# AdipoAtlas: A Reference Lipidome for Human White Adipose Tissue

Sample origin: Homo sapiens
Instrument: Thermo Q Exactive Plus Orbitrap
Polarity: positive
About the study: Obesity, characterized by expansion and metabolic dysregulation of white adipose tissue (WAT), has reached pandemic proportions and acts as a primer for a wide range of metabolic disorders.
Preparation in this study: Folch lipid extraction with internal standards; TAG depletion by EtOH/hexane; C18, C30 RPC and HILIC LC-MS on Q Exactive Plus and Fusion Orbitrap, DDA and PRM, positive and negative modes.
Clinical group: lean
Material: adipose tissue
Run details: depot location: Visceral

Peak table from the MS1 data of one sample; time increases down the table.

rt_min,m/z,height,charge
0.96,330.212,7.6e5,-
0.96,271.227,6.7e5,-
0.96,674.469,5.4e5,-
0.96,772.615,4.7e5,-
0.96,215.015,4.2e5,-
0.96,277.216,4.0e5,-
0.96,184.057,3.6e5,-
0.96,415.777,3.3e5,-
0.96,219.040,3.2e5,-
0.96,412.254,3.2e5,-
0.96,603.535,2.9e5,-
0.96,313.274,2.2e5,-
0.97,337.117,1.4e6,-
0.97,802.589,1.0e6,-
0.97,218.007,9.4e5,-
0.97,506.457,6.0e5,-
0.97,176.981,5.3e5,-
0.97,791.476,4.3e5,-
0.97,465.330,3.9e5,-
0.97,447.348,2.3e5,-
0.98,367.196,2.6e6,-
0.98,295.227,1.1e6,-
0.98,782.457,6.5e5,1
0.98,716.552,6.3e5,-
0.98,297.111,5.4e5,-
0.98,373.270,4.2e5,-
0.98,220.002,4.0e5,-
0.98,858.108,4.0e5,-
0.98,648.962,3.3e5,-
0.98,605.442,3.0e5,-
0.98,835.594,3.0e5,-
0.98,864.631,2.8e5,-
0.98,177.018,2.5e5,-
0.99,159.008,1.2e6,-
0.99,239.143,9.2e5,-
0.99,744.583,5.8e5,-
0.99,530.281,3.4e5,-
0.99,771.602,2.9e5,-
1.00,239.144,7.0e5,-
1.00,425.294,4.6e5,-
1.00,274.122,3.6e5,-
1.00,175.148,2.5e5,-
1.01,803.592,4.5e5,-
1.01,256.182,4.4e5,-
1.01,486.255,3.0e5,-
1.01,239.159,2.7e5,-
1.01,722.505,2.3e6,1
1.01,433.302,1.4e6,-
1.01,389.178,9.8e5,-
1.01,474.837,8.3e5,-
1.01,828.604,7.6e5,1
1.01,374.239,6.1e5,-
1.01,315.196,5.5e5,-
1.01,670.474,5.3e5,-
1.01,421.204,5.1e5,-
1.01,368.200,4.6e5,-
1.01,930.636,4.4e5,-
1.01,708.489,4.1e5,-
1.01,879.620,4.0e5,2
1.01,717.555,3.9e5,-
1.01,634.947,3.6e5,-
1.01,745.587,3.0e5,-
1.02,874.574,2.6e6,-
1.02,571.551,2.4e6,-
1.02,488.307,1.3e6,1
1.02,474.291,8.4e5,-
1.02,770.599,6.8e5,-
1.02,903.609,5.6e5,-
1.02,835.503,4.6e5,-
1.02,569.542,4.2e5,-
1.02,751.481,3.8e5,-
1.02,802.516,3.7e5,-
1.02,816.641,3.6e5,-
1.02,893.636,3.4e5,2
1.02,578.523,3.2e5,-
1.02,470.260,3.2e5,-
1.02,804.532,3.2e5,-
1.02,765.547,2.9e5,-
1.02,368.228,2.8e5,-
1.02,512.398,2.7e5,-
1.02,848.558,2.2e5,-
1.03,742.561,1.5e6,-
1.03,477.329,1.0e6,1
1.03,487.343,6.6e5,-
1.03,191.103,4.4e5,-
1.03,463.378,4.0e5,-
1.03,872.124,3.9e5,-
1.03,915.649,3.7e5,2
1.03,505.360,3.7e5,-
1.03,766.559,3.4e5,-
1.04,434.306,3.2e5,-
1.04,476.369,3.0e5,-
1.04,398.239,2.3e5,-
1.05,358.244,1.5e6,-
1.05,197.038,9.6e5,-
1.05,204.125,5.9e5,-
1.05,572.554,5.0e5,-
1.05,684.489,4.3e5,-
1.05,214.084,3.3e5,-
1.05,216.095,2.4e5,-
